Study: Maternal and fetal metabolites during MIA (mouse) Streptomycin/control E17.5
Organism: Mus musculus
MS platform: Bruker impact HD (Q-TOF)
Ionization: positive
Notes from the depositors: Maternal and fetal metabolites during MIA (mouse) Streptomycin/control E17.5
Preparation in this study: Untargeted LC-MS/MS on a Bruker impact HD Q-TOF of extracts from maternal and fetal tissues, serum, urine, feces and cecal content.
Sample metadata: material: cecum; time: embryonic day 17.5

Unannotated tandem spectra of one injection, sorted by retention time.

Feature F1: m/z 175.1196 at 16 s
(85.076 5),
(86.097 3),
(106.950 3),
(116.070 10),
(118.012 2),
(128.022 6),
(132.021 7),
(146.025 3),
(158.089 3),
(175.120 100)

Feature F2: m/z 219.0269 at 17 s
(112.113 13),
(138.052 11),
(143.123 10),
(148.058 10),
(149.989 32),
(151.980 10),
(156.103 7),
(159.049 20),
(161.001 14),
(172.036 8),
(172.101 12),
(191.042 7),
(200.089 20),
(201.092 13),
(201.155 10),
(203.051 10),
(216.780 8),
(219.024 100)

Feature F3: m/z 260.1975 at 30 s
(84.080 54),
(120.068 18),
(129.103 12),
(132.104 25),
(136.066 12),
(141.020 22),
(143.117 14),
(181.090 12),
(193.050 14),
(195.076 12),
(197.127 15),
(213.124 13),
(214.128 11),
(214.153 12),
(215.109 15),
(223.061 16),
(225.126 13),
(226.115 11),
(236.975 11),
(242.146 22),
(244.112 11),
(260.198 100)

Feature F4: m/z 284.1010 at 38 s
(84.082 19),
(116.062 12),
(121.063 12),
(125.075 12),
(126.096 13),
(133.055 12),
(136.064 19),
(150.078 20),
(152.057 100),
(153.040 61),
(153.063 40),
(165.055 22),
(172.094 17),
(175.039 13),
(181.079 12),
(202.051 20),
(257.967 12),
(266.132 15),
(267.097 14),
(269.072 15),
(282.140 19),
(284.099 20)

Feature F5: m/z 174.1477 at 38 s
(84.082 5),
(86.095 6),
(115.081 8),
(118.043 6),
(124.039 5),
(128.988 5),
(130.120 6),
(133.089 4),
(137.061 4),
(144.099 6),
(144.956 7),
(148.008 6),
(148.946 7),
(149.018 9),
(150.013 5),
(150.030 6),
(156.067 14),
(157.096 7),
(158.082 10),
(159.061 5),
(166.013 7),
(174.149 100)

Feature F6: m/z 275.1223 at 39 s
(82.054 25),
(84.080 41),
(110.072 24),
(112.073 50),
(117.074 28),
(127.051 24),
(130.090 47),
(134.083 27),
(154.084 25),
(169.099 35),
(183.081 51),
(189.011 27),
(196.130 24),
(199.072 24),
(213.126 27),
(227.059 24),
(230.140 59),
(257.064 44),
(258.076 27),
(258.111 51),
(259.110 34),
(275.124 100)

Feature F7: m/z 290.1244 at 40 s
(97.033 7),
(98.058 6),
(132.103 9),
(144.037 6),
(153.056 5),
(173.121 5),
(175.119 10),
(184.069 8),
(199.128 7),
(224.088 12),
(244.072 9),
(244.119 34),
(245.124 9),
(246.122 7),
(249.006 11),
(271.123 6),
(272.109 8),
(286.004 6),
(288.122 7),
(288.169 10),
(288.200 54),
(290.124 100)

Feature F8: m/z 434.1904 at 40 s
(84.082 6),
(110.074 4),
(127.086 7),
(128.068 4),
(153.101 4),
(159.992 6),
(162.078 5),
(163.050 4),
(169.097 12),
(201.068 15),
(242.121 5),
(274.156 6),
(290.140 6),
(293.117 4),
(307.145 4),
(371.920 4),
(415.148 5),
(415.187 5),
(416.185 8),
(432.171 8),
(432.216 5),
(434.190 100)

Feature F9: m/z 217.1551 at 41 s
(86.095 100),
(93.964 53),
(102.055 43),
(116.071 51),
(126.056 50),
(129.074 49),
(130.087 83),
(137.071 40),
(141.013 40),
(151.902 53),
(153.102 40),
(158.079 44),
(169.031 56),
(174.993 51),
(176.016 46),
(184.027 46),
(186.115 40),
(189.004 59),
(189.065 57),
(195.019 46),
(200.100 87),
(200.128 59)

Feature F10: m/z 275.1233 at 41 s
(86.098 74),
(111.097 34),
(112.077 100),
(116.070 52),
(123.047 36),
(134.042 38),
(138.055 48),
(159.114 44),
(185.133 36),
(187.056 54),
(196.070 60),
(198.087 37),
(225.031 38),
(230.086 37),
(230.137 51),
(239.058 46),
(241.086 40),
(256.073 57),
(257.111 46),
(259.094 35),
(259.142 37),
(263.076 44)

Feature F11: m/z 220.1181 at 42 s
(84.042 10),
(86.096 18),
(88.076 17),
(90.054 11),
(93.057 10),
(119.087 12),
(135.047 13),
(136.089 15),
(143.004 14),
(150.056 11),
(172.988 12),
(173.126 20),
(174.111 17),
(174.155 15),
(182.082 13),
(188.105 15),
(191.023 13),
(202.105 10),
(202.126 20),
(203.080 10),
(215.122 11),
(220.115 100)

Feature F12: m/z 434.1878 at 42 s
(137.045 4),
(159.063 4),
(168.079 4),
(169.095 11),
(170.101 4),
(175.098 5),
(198.167 6),
(201.074 13),
(202.072 6),
(231.086 4),
(263.141 4),
(268.098 4),
(270.080 4),
(271.083 4),
(392.163 4),
(407.200 6),
(415.158 4),
(416.196 5),
(417.156 6),
(432.175 7),
(432.235 4),
(434.191 100)

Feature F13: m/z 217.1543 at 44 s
(85.064 9),
(116.076 11),
(128.071 9),
(129.100 9),
(132.098 9),
(136.906 10),
(142.057 10),
(144.073 9),
(165.005 10),
(172.094 12),
(173.130 11),
(174.109 14),
(177.118 9),
(184.110 12),
(187.992 19),
(194.120 10),
(198.091 10),
(200.092 17),
(201.116 9),
(204.082 9),
(207.019 10),
(217.153 100)

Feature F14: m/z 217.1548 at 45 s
(84.077 14),
(88.080 8),
(118.086 11),
(129.105 14),
(130.087 21),
(131.002 7),
(132.101 12),
(141.081 9),
(154.122 14),
(157.130 7),
(169.988 18),
(173.125 16),
(176.035 14),
(179.032 7),
(184.082 10),
(188.006 14),
(198.028 8),
(198.084 14),
(200.125 12),
(207.018 11),
(214.193 10),
(217.153 100)

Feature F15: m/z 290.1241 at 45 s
(100.079 9),
(123.043 8),
(132.103 10),
(142.084 11),
(143.113 13),
(152.073 9),
(153.083 7),
(159.029 9),
(169.098 8),
(174.023 8),
(215.123 9),
(220.052 7),
(221.122 10),
(222.046 9),
(226.070 7),
(240.086 9),
(244.116 61),
(246.115 17),
(270.026 8),
(288.146 10),
(288.205 32),
(290.122 100)

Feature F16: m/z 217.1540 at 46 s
(84.045 15),
(84.081 26),
(101.974 12),
(116.068 18),
(118.087 17),
(130.067 12),
(132.099 13),
(139.060 12),
(142.084 15),
(164.989 14),
(171.086 13),
(172.041 13),
(173.124 11),
(175.089 15),
(180.085 11),
(184.155 11),
(188.008 13),
(189.041 14),
(198.067 11),
(200.055 12),
(200.094 24),
(217.153 100)

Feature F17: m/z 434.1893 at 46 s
(89.111 5),
(130.087 6),
(137.047 7),
(138.045 6),
(153.045 6),
(154.087 5),
(169.099 8),
(201.077 6),
(258.112 4),
(301.166 6),
(306.127 5),
(307.138 5),
(373.141 5),
(374.170 5),
(392.181 8),
(416.149 5),
(416.182 5),
(417.180 5),
(432.097 5),
(432.158 7),
(432.189 6),
(434.190 100)

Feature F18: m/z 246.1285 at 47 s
(101.075 8),
(112.077 8),
(112.114 14),
(127.040 8),
(127.086 17),
(129.056 10),
(129.138 17),
(132.065 10),
(136.085 9),
(157.125 8),
(159.058 10),
(166.152 7),
(172.044 7),
(196.147 7),
(198.158 8),
(201.090 9),
(202.086 11),
(214.136 9),
(225.118 22),
(228.109 8),
(237.121 8),
(246.129 100)

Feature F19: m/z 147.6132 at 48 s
(84.083 5),
(84.955 4),
(100.074 5),
(107.049 100),
(108.053 13),
(109.040 4),
(112.118 6),
(121.064 18),
(129.136 23),
(130.083 7),
(131.052 5),
(139.101 18)

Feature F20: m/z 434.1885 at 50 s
(111.041 4),
(131.050 4),
(136.060 5),
(169.096 13),
(170.103 5),
(173.090 6),
(201.014 4),
(201.070 9),
(231.134 5),
(240.169 5),
(246.134 4),
(263.146 5),
(289.167 4),
(318.095 5),
(323.155 7),
(325.141 5),
(387.190 5),
(392.174 10),
(393.186 4),
(432.168 4),
(432.206 5),
(434.189 100)

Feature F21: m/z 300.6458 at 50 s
(84.074 21),
(110.070 17),
(127.079 21),
(138.058 34),
(145.051 17),
(158.079 18),
(159.053 17),
(167.081 17),
(176.093 35),
(189.126 31),
(194.085 32),
(210.123 21),
(215.991 17),
(238.166 17),
(250.142 23),
(255.175 17),
(263.150 17),
(264.121 27),
(272.124 19),
(282.138 100),
(283.123 17),
(299.119 60)

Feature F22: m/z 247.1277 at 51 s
(86.099 25),
(126.056 31),
(132.066 20),
(141.101 58),
(158.043 23),
(166.091 47),
(167.120 22),
(174.090 37),
(176.970 20),
(185.070 25),
(187.112 60),
(200.133 34),
(202.100 20),
(204.122 43),
(212.093 35),
(217.988 25),
(218.146 21),
(222.020 20),
(224.133 21),
(229.117 48),
(232.133 57),
(247.130 100)

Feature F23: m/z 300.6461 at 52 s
(77.876 24),
(116.079 26),
(122.075 31),
(124.077 35),
(125.120 28),
(129.106 25),
(147.053 30),
(166.062 35),
(167.071 27),
(173.087 36),
(176.088 27),
(194.086 43),
(198.117 29),
(201.931 28),
(205.092 35),
(263.094 26),
(263.142 100),
(264.120 51),
(276.998 27),
(281.119 31),
(284.149 25),
(299.115 43)

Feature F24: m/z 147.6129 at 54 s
(100.078 5),
(107.049 100),
(112.113 9),
(121.066 10),
(129.139 13),
(139.100 11)

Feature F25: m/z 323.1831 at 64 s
(84.083 8),
(101.105 5),
(127.087 100),
(128.091 5),
(132.079 5),
(150.056 16),
(161.070 4),
(176.071 11),
(219.078 16),
(230.118 4),
(238.156 20),
(264.137 46),
(265.139 9),
(278.117 4),
(307.126 7),
(321.112 5),
(321.163 5),
(323.182 90)

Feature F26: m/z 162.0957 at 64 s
(75.086 13),
(84.082 40),
(84.956 15),
(86.036 100),
(94.069 21),
(102.083 12),
(104.054 15),
(114.084 20),
(115.086 12),
(115.947 9),
(116.070 13),
(117.054 29),
(117.073 20),
(120.045 12),
(127.093 14),
(128.091 15),
(138.056 48),
(144.945 11),
(145.044 17),
(145.928 15),
(150.046 16),
(151.029 11)

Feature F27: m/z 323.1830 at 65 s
(84.081 2),
(127.087 41),
(128.090 2),
(132.082 4),
(150.056 12),
(162.054 2),
(162.902 2),
(176.068 3),
(203.876 2),
(219.076 13),
(238.155 27),
(239.155 3),
(256.011 2),
(264.133 47),
(265.134 8),
(314.690 3),
(321.138 4),
(321.169 2),
(321.234 2),
(323.182 100)

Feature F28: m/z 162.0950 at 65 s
(84.081 10),
(86.034 100),
(94.071 17),
(98.064 9),
(101.007 13),
(101.106 10),
(102.052 9),
(104.058 13),
(114.994 8),
(116.051 8),
(119.089 10),
(120.080 11),
(127.088 18),
(137.059 10),
(138.057 27),
(139.055 9),
(141.076 9),
(144.079 8),
(149.108 9),
(150.047 11),
(151.056 7),
(152.143 17)

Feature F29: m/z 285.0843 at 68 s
(85.073 6),
(121.067 6),
(133.043 6),
(136.015 7),
(137.046 5),
(142.059 6),
(148.058 7),
(152.060 8),
(153.041 100),
(154.047 9),
(172.093 6),
(182.076 6),
(189.144 6),
(193.116 6),
(208.101 8),
(227.093 6),
(248.097 7),
(251.106 7),
(263.143 6),
(267.098 13),
(270.113 6),
(283.140 14)

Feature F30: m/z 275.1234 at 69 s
(81.037 11),
(87.102 11),
(112.076 100),
(115.084 14),
(129.100 10),
(130.084 14),
(132.068 10),
(144.060 15),
(159.027 15),
(175.105 27),
(185.128 13),
(197.092 16),
(211.066 13),
(215.100 24),
(229.116 10),
(243.142 11),
(257.068 13),
(257.110 75),
(258.126 13),
(260.078 13),
(273.145 11),
(275.122 100)

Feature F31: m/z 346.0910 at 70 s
(81.035 8),
(136.062 100),
(137.065 6),
(259.116 4),
(327.126 5),
(344.129 4),
(344.168 5),
(346.090 16)

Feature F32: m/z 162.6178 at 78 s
(100.076 4),
(112.112 4),
(122.039 4),
(129.138 9),
(137.059 100),
(138.063 13),
(146.166 38),
(147.171 4),
(151.073 5),
(154.107 22)

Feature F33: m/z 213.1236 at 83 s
(107.049 20),
(109.066 13),
(112.075 12),
(116.069 24),
(120.080 13),
(126.056 16),
(129.107 11),
(133.030 11),
(149.108 13),
(165.122 11),
(166.067 17),
(166.085 11),
(167.126 12),
(169.135 11),
(177.097 16),
(184.092 21),
(189.142 14),
(192.123 17),
(194.083 15),
(195.109 23),
(196.104 21),
(213.121 100)

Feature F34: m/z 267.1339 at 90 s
(84.080 22),
(86.098 19),
(96.045 13),
(120.080 34),
(149.109 12),
(166.088 14),
(176.129 12),
(193.096 20),
(202.123 12),
(204.065 13),
(211.137 14),
(212.129 13),
(221.125 20),
(223.115 16),
(243.136 22),
(248.093 12),
(249.118 16),
(250.126 12),
(250.149 13),
(251.138 14),
(265.110 12),
(267.136 100)

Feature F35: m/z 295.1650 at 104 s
(86.098 27),
(116.072 17),
(119.048 9),
(120.082 14),
(130.085 19),
(136.078 27),
(137.055 15),
(143.117 11),
(148.059 9),
(180.104 9),
(202.084 9),
(220.138 9),
(229.131 12),
(249.122 10),
(265.189 25),
(267.102 10),
(277.189 11),
(285.161 10),
(286.184 9),
(293.146 10),
(293.192 26),
(295.164 100)

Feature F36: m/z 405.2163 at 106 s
(84.082 12),
(86.096 7),
(132.085 91),
(133.089 4),
(257.189 4),
(323.194 5),
(403.157 7),
(403.220 7),
(405.218 100)

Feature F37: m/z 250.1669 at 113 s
(84.080 17),
(107.049 100),
(112.113 12),
(125.103 10),
(129.115 7),
(129.144 14),
(130.083 7),
(130.141 8),
(144.064 6),
(149.063 9),
(176.140 18),
(186.125 9),
(187.106 7),
(193.130 9),
(195.095 7),
(204.067 11),
(206.115 14),
(219.105 8),
(234.053 11),
(240.135 7),
(242.164 8),
(250.169 54)

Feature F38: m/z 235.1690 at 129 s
(84.082 16),
(86.097 13),
(120.080 20),
(132.086 11),
(133.063 16),
(145.100 9),
(147.015 8),
(159.117 11),
(161.059 14),
(173.135 9),
(175.150 16),
(189.168 10),
(191.142 17),
(206.082 12),
(213.139 9),
(216.066 11),
(216.134 11),
(217.154 9),
(219.072 9),
(222.034 8),
(226.126 9),
(235.170 100)

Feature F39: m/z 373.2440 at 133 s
(86.098 100),
(98.098 21),
(116.074 15),
(131.120 16),
(132.104 19),
(134.099 16),
(147.107 17),
(184.123 15),
(197.125 15),
(201.120 23),
(215.141 28),
(222.124 17),
(240.139 21),
(242.148 64),
(243.135 63),
(315.171 73),
(354.176 16),
(364.656 15),
(371.162 24),
(371.209 48),
(371.695 18),
(373.240 88)

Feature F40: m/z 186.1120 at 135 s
(86.095 11),
(112.980 13),
(113.956 4),
(122.098 5),
(126.093 39),
(127.096 20),
(132.077 8),
(140.105 21),
(140.141 8),
(145.107 12),
(159.971 8),
(164.028 6),
(164.123 10),
(168.144 6),
(176.024 6),
(186.112 100)

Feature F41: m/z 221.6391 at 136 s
(77.003 20),
(84.082 17),
(85.084 21),
(107.050 98),
(108.051 24),
(121.063 29),
(126.095 17),
(138.052 19),
(146.025 17),
(147.116 20),
(161.064 19),
(162.052 45),
(175.127 31),
(179.103 28),
(180.084 23),
(182.991 21),
(198.044 20),
(198.139 22),
(202.101 18),
(205.051 26),
(206.116 100),
(220.127 35)

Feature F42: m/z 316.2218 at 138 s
(86.096 40),
(116.073 8),
(130.088 10),
(149.060 17),
(156.077 11),
(157.132 36),
(169.131 8),
(172.107 31),
(179.073 32),
(185.129 60),
(188.071 13),
(188.105 10),
(209.083 15),
(225.077 57),
(226.081 9),
(251.090 15),
(269.100 31),
(300.145 8),
(301.155 9),
(314.137 8),
(314.207 100),
(316.218 16)

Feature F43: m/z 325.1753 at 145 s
(86.095 8),
(114.067 8),
(126.092 100),
(127.095 12),
(128.073 13),
(137.062 10),
(144.083 7),
(159.077 8),
(182.082 14),
(200.091 7),
(234.106 8),
(254.158 7),
(261.186 8),
(267.142 7),
(269.158 7),
(277.183 7),
(308.145 9),
(310.211 11),
(323.110 8),
(323.164 17),
(323.198 57),
(325.178 44)

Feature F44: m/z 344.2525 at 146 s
(86.098 80),
(119.084 49),
(120.078 28),
(129.101 36),
(156.075 38),
(185.163 68),
(201.114 29),
(213.159 72),
(239.129 43),
(255.069 67),
(300.135 29),
(315.084 32),
(324.145 29),
(325.170 42),
(328.175 37),
(329.113 42),
(342.110 36),
(342.151 45),
(342.190 60),
(342.226 81),
(342.709 28),
(344.251 100)

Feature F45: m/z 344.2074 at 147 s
(85.030 29),
(86.098 52),
(90.053 13),
(116.069 13),
(120.079 24),
(129.099 12),
(132.098 16),
(146.120 14),
(155.106 19),
(176.074 16),
(185.130 13),
(185.165 30),
(213.160 42),
(229.111 13),
(239.128 20),
(255.061 22),
(281.090 14),
(315.085 18),
(327.086 34),
(342.181 32),
(342.697 22),
(344.205 100)

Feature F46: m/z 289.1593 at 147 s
(86.097 9),
(107.050 8),
(132.040 9),
(135.117 9),
(137.061 13),
(146.059 17),
(147.117 9),
(154.121 10),
(156.081 9),
(158.059 24),
(160.073 11),
(164.070 8),
(170.068 12),
(176.106 10),
(183.091 11),
(200.141 9),
(216.102 9),
(239.112 8),
(243.151 13),
(267.149 8),
(281.191 10),
(289.155 100)

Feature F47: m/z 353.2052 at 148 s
(84.082 36),
(116.069 41),
(126.093 39),
(136.084 37),
(149.092 36),
(162.128 36),
(170.086 39),
(182.083 45),
(210.116 83),
(211.144 52),
(217.137 55),
(227.140 37),
(235.115 45),
(247.099 41),
(258.142 38),
(307.131 39),
(334.210 100),
(335.203 89),
(337.155 39),
(351.135 45),
(351.201 81),
(351.227 94)

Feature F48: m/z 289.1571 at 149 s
(84.083 13),
(97.057 11),
(110.077 10),
(133.065 10),
(147.088 12),
(149.096 12),
(157.066 10),
(160.078 12),
(168.081 15),
(169.104 12),
(180.934 12),
(187.119 11),
(193.132 14),
(229.178 11),
(243.152 12),
(244.153 15),
(251.160 11),
(270.118 15),
(271.056 17),
(271.164 12),
(272.149 13),
(289.154 100)

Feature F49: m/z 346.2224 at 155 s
(85.029 10),
(86.097 2),
(95.085 4),
(109.100 2),
(116.072 5),
(139.110 3),
(155.106 3),
(157.125 2),
(165.092 2),
(185.123 3),
(239.128 4),
(241.141 23),
(287.154 3),
(289.157 2),
(291.193 3),
(298.180 3),
(327.092 4),
(328.175 2),
(329.114 4),
(336.662 3),
(344.207 46),
(346.222 100)

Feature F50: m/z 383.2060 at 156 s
(86.098 14),
(107.051 17),
(124.076 13),
(129.104 15),
(150.062 13),
(166.129 13),
(177.056 16),
(211.114 15),
(229.159 17),
(273.183 20),
(301.182 33),
(319.188 18),
(329.167 30),
(338.192 16),
(347.182 58),
(365.191 100),
(366.204 17),
(381.147 22),
(381.214 21),
(381.253 16),
(381.297 15),
(383.205 37)

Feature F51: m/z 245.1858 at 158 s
(86.097 99),
(87.100 16),
(110.070 6),
(132.099 4),
(162.133 5),
(178.093 4),
(197.032 4),
(199.185 8),
(214.155 7),
(245.183 100)

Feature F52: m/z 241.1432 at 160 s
(97.065 11),
(100.075 7),
(106.048 7),
(107.088 8),
(111.079 14),
(119.084 7),
(123.082 10),
(134.089 7),
(135.123 9),
(151.112 9),
(153.073 7),
(168.079 8),
(171.112 7),
(183.115 10),
(207.140 12),
(208.119 14),
(217.135 7),
(223.147 10),
(224.186 8),
(226.150 8),
(231.152 9),
(241.146 100)

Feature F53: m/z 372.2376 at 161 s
(109.100 6),
(116.073 5),
(120.081 9),
(123.118 8),
(130.066 5),
(133.103 8),
(149.059 6),
(156.079 5),
(158.030 5),
(168.099 6),
(213.160 7),
(229.151 7),
(251.144 5),
(259.104 6),
(282.160 6),
(326.100 6),
(342.194 6),
(370.130 8),
(370.173 11),
(370.202 7),
(370.259 7),
(372.239 100)

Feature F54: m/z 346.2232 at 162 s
(107.048 6),
(147.044 7),
(167.088 8),
(189.053 9),
(195.079 16),
(219.081 6),
(223.076 36),
(241.085 20),
(265.082 11),
(266.095 5),
(269.084 11),
(283.095 87),
(284.098 9),
(293.085 5),
(301.106 9),
(311.092 100),
(312.096 9),
(327.099 6),
(329.102 29),
(330.107 6),
(344.217 19),
(346.223 25)

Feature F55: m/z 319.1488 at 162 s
(110.071 39),
(124.074 55),
(140.067 54),
(141.079 43),
(142.085 97),
(146.056 47),
(159.094 76),
(161.083 39),
(166.084 85),
(196.101 100),
(204.071 44),
(224.133 47),
(225.164 44),
(253.132 58),
(285.204 56),
(301.153 94),
(311.133 56),
(312.146 42),
(313.152 64),
(317.075 39),
(317.170 49),
(317.223 50)

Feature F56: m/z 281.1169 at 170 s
(87.123 12),
(107.050 31),
(114.053 13),
(133.066 22),
(156.080 15),
(161.058 47),
(166.086 19),
(170.009 13),
(176.083 13),
(178.093 19),
(204.066 13),
(211.067 13),
(232.128 16),
(261.156 15),
(262.105 15),
(263.100 28),
(263.168 16),
(264.076 14),
(264.104 25),
(265.178 17),
(279.210 29),
(281.118 100)

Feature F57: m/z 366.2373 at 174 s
(81.070 13),
(145.099 8),
(148.078 8),
(152.057 15),
(175.108 11),
(180.102 100),
(181.104 14),
(182.107 12),
(187.116 8),
(222.112 8),
(234.067 8),
(283.062 9),
(305.187 29),
(333.088 9),
(347.183 18),
(347.219 12),
(348.208 9),
(350.191 8),
(351.214 8),
(358.692 9),
(364.161 10),
(364.212 12)

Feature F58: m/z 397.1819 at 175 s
(135.071 4),
(176.104 9),
(188.107 4),
(192.137 11),
(202.117 4),
(234.149 100),
(235.151 19),
(283.060 21),
(284.064 7),
(341.273 6),
(377.187 4),
(377.281 10),
(395.183 8),
(395.225 7),
(395.257 6),
(395.287 12)

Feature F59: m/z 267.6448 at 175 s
(107.088 30),
(110.069 29),
(128.064 35),
(131.090 33),
(147.116 27),
(156.077 100),
(166.139 28),
(187.155 29),
(189.055 22),
(193.123 22),
(203.071 28),
(221.127 24),
(231.139 29),
(233.154 23),
(233.201 29),
(249.075 51),
(249.153 29),
(250.718 57),
(252.160 22),
(257.139 27),
(259.139 55),
(266.100 24)

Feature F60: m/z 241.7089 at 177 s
(108.091 26),
(133.098 35),
(145.099 36),
(148.131 23),
(153.122 25),
(156.079 27),
(173.135 26),
(179.106 23),
(183.082 31),
(185.146 27),
(188.165 41),
(189.075 25),
(192.151 37),
(197.105 22),
(198.160 39),
(207.164 22),
(212.125 25),
(216.016 32),
(226.183 31),
(231.137 25),
(233.196 100),
(240.116 39)
